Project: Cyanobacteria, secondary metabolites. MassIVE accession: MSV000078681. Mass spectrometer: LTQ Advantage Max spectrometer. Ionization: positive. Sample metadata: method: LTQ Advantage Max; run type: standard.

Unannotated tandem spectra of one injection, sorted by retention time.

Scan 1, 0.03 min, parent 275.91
# +++, >50%
252.852
# +, <15%
185.118,231.077,247.298,248.132,256.966

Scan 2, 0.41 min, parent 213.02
# +++, >50%
194.996
# ++, 15-50%
95.064,111.002,112.939,121.077,176.932
# +, <15%
69.088,81.097,92.875,97.106,114.072,115.117,130.999,137.078,142.963,144.936,146.894,155.106,160.891,184.909

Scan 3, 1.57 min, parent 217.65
# +++, >50%
199.097
# ++, 15-50%
144.966,161.084,173.195,189.018,200.171
# +, <15%
78.994,80.912,83.057,91.041,96.916,97.862,107.093,109.143,111.153,120.072,120.945,129.080,136.023,147.143,150.167,154.960,155.865,159.190,160.060,174.158,175.217,177.169,182.796,201.104,211.236

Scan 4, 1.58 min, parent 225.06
# +++, >50%
164.930,207.001
# ++, 15-50%
166.869
# +, <15%
125.009,147.071,151.098,156.856,161.122,163.090,181.953,189.040,193.031,212.165

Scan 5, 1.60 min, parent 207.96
# +++, >50%
96.088,146.110
# ++, 15-50%
69.997,86.994,88.098,132.052,150.031,163.912,190.133
# +, <15%
67.925,79.078,81.009,102.126,133.060,136.176,138.055,139.916

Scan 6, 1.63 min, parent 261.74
# +++, >50%
238.992,243.197
# ++, 15-50%
175.997,229.802,233.219,255.969
# +, <15%
95.065,115.059,129.010,148.029,181.222,185.134,191.126,191.868,193.892,198.966,204.032,206.233,220.964,230.743,234.067,240.226,248.978,251.008,256.993,257.722,258.886

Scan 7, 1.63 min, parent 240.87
# +++, >50%
214.771,230.221,235.075
# ++, 15-50%
155.163,180.958,183.071,209.269,212.821,232.157
# +, <15%
120.054,128.992,178.931,185.172,190.987,198.882,210.932,223.265

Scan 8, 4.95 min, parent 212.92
# +++, >50%
195.093
# ++, 15-50%
113.002,152.862,167.056
# +, <15%
66.983,83.047,92.994,115.108,131.086,135.107,138.996,158.983,181.109,199.168

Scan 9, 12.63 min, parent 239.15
# +++, >50%
207.114
# ++, 15-50%
105.074,108.942,169.120,215.869,221.282
# +, <15%
146.025,151.079,183.078,183.951,186.933,208.095,222.101

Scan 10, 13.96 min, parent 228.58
# +++, >50%
175.157,193.032,210.260,211.140
# +, <15%
95.026,96.917,109.017,112.868,133.086,135.143,147.137,150.991,155.088

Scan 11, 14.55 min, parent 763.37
# +++, >50%
655.317,673.271,691.244,709.262,727.288,745.250
# ++, 15-50%
637.264
# +, <15%
293.016,321.148,337.368,435.126,574.045,576.963,595.042,601.355,619.512

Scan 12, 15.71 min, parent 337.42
# +++, >50%
126.890
# ++, 15-50%
129.057
# +, <15%
319.198

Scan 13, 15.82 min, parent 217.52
# +++, >50%
172.947,199.099
# ++, 15-50%
142.874,147.037,155.158,157.095,175.041,189.112
# +, <15%
67.926,81.024,83.098,91.021,106.959,109.031,112.092,121.152,123.096,139.082,147.870,159.095,170.940,176.042,179.165,189.945,195.141,200.164,200.808

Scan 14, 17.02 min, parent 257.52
# +++, >50%
87.950
# ++, 15-50%
89.021,101.926
# +, <15%
84.951,86.094,90.042,102.864,145.094,213.268,215.262

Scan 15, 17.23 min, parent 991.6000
# +++, >50%
838.537,860.510,905.502,963.557,973.560
# ++, 15-50%
654.367,749.546,775.384,782.527,839.571,848.649,859.500,861.515,864.568,890.473,891.555,892.585,906.583,921.505,922.571,947.549,964.628,974.545
# +, <15%
607.486,651.468,655.488,711.539,712.579,750.515,774.431,818.418,837.563,865.578,875.463,877.615,893.528

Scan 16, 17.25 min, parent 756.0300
# +++, >50%
659.607,696.596
# ++, 15-50%
464.130,479.361,496.864
# +, <15%
282.148,346.394,351.257,392.446,419.408,449.009,478.218,480.484,481.831,496.136,555.677,599.449,602.651,620.061,620.856,624.765,631.003,635.042,639.797,657.464,658.993,660.750,684.552,685.602,697.408,713.640,723.379,737.301,741.892

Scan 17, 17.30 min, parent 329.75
# +++, >50%
190.986,252.215,269.021,311.760
# ++, 15-50%
157.160,189.120,235.011,255.301,261.277,269.863,293.195,301.302,314.139
# +, <15%
286.328

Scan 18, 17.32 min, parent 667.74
# +++, >50%
649.545
# ++, 15-50%
311.672,496.205,650.591,657.414
# +, <15%
477.212,500.939,548.987,565.146,609.338,611.414,623.072,637.358

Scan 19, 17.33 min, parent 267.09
# +++, >50%
98.912
# +, <15%
153.099,193.091,205.174,220.810,245.054,249.189

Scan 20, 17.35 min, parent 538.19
# +++, >50%
478.120
# ++, 15-50%
353.819
# +, <15%
272.969,345.869,404.905,407.114,423.088,432.528,437.159,444.351,458.192,459.361,462.111,468.067,468.960,493.684,503.189,504.827,511.576,519.896,520.551

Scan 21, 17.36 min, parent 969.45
# +++, >50%
951.554
# ++, 15-50%
592.257
# +, <15%
281.149,479.195,497.373,649.407,667.374,753.280,799.316,828.387,841.911,842.515,856.312,925.449

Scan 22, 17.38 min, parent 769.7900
# +++, >50%
673.566,710.596
# ++, 15-50%
662.274
# +, <15%
310.278,429.319,434.878,450.242,455.971,489.419,496.436,582.888,604.226,613.571,620.489,655.612,663.408,683.317,688.219,725.438,733.283,751.443

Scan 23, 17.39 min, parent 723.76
# +++, >50%
389.904
# ++, 15-50%
373.798,391.045,663.417,679.422,705.393
# +, <15%
320.385,330.873,353.072,367.712,377.398,383.038,405.388,464.210,478.333,480.868,508.535,540.218,581.148,596.542,605.471,620.341,632.540,641.799,649.377,650.385,664.512,677.238,678.208,680.298,691.271,694.287,706.093,707.414

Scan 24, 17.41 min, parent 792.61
# +++, >50%
748.586
# ++, 15-50%
749.624
# +, <15%
410.210,474.434,587.387,692.534,730.538,736.523,737.593,760.472,761.503,774.462

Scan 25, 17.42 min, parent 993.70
# +++, >50%
839.583,861.545,906.530,907.558,964.682,965.561,974.502,975.560
# ++, 15-50%
652.482,655.479,656.366,750.502,751.605,838.574,840.572,849.476,850.567,860.559,862.556,865.486,866.531,879.533,891.514,892.517,893.562,894.545,905.298,908.582,922.562,923.616,948.595
# +, <15%
783.515,819.548,876.595,964.054,966.712

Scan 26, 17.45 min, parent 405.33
# +++, >50%
382.802
# ++, 15-50%
383.444,388.742,389.373,395.957
# +, <15%
324.334,354.802,357.965,366.852,367.877,376.996,379.877,390.016

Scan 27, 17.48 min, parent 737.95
# +++, >50%
404.982,693.544
# ++, 15-50%
694.541
# +, <15%
268.226,288.217,354.347,355.376,366.862,382.844,383.445,388.684,396.392,663.664,692.339,705.505,720.575

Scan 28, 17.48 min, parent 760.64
# +++, >50%
716.538
# ++, 15-50%
587.541,704.523,717.619
# +, <15%
378.299,435.258,474.387,489.257,543.486,588.484,631.356,632.379,660.596,698.550,705.571,742.524

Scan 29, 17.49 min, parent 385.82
# +++, >50%
321.671,337.254,367.974
# ++, 15-50%
190.770,192.157,220.071,266.713,267.754,312.229,320.943,324.242,326.138,328.056,337.868,340.220,343.045,347.881,349.892,356.217,356.878,357.898,367.164,376.867,377.944
# +, <15%
202.192,207.873,274.092,310.010,313.144,319.173

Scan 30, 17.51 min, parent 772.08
# +++, >50%
479.309,496.102,497.177
# ++, 15-50%
478.276,753.154
# +, <15%
282.157,283.234,366.128,387.656,388.333,389.378,452.318,453.275,489.081,490.223,674.393,711.552,753.963

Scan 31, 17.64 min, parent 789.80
# +++, >50%
404.890
# +, <15%
366.934,382.809,389.007,395.874,478.268,603.339,767.522

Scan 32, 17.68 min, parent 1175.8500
# +++, >50%
789.709,790.466
# ++, 15-50%
405.029
# +, <15%
405.652,479.549,1147.242

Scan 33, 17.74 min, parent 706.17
# +++, >50%
406.293
# ++, 15-50%
407.244,661.583
# +, <15%
261.076,362.197,394.414,425.514,476.170,478.586,550.543,571.328,576.325,592.476,606.781,627.859,645.242,646.584,662.751,663.578,664.521,665.608,676.196,677.738,685.043,687.818,688.604

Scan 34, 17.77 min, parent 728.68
# +++, >50%
631.470
# ++, 15-50%
632.465,684.481
# +, <15%
587.550,588.535,685.554

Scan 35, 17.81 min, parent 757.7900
# +++, >50%
388.950
# ++, 15-50%
366.928
# +, <15%
379.952,382.981,389.831,404.758,405.485,478.147,603.326,709.289,735.316,736.128

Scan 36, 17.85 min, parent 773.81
# +++, >50%
404.833
# ++, 15-50%
388.941,405.448
# +, <15%
366.752,382.826,395.904,478.357,603.344,751.614

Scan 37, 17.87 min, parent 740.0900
# +++, >50%
479.285,496.065,497.074
# ++, 15-50%
478.215
# +, <15%
282.141,283.215,452.314,453.271,457.140,458.214,721.132

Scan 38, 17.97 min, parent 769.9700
# +++, >50%
672.438,709.396
# ++, 15-50%
671.523,673.551
# +, <15%
496.075,499.393,568.443,611.667,612.629,628.317,710.596,748.125

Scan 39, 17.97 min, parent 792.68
# +++, >50%
748.584
# ++, 15-50%
749.534
# +, <15%
410.288,467.401,474.492,730.562,760.524,774.542

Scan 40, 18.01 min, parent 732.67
# +++, >50%
672.462,673.477
# ++, 15-50%
560.344,674.544,691.452
# +, <15%
500.417,561.449,612.518,613.448,631.438,690.843,692.510
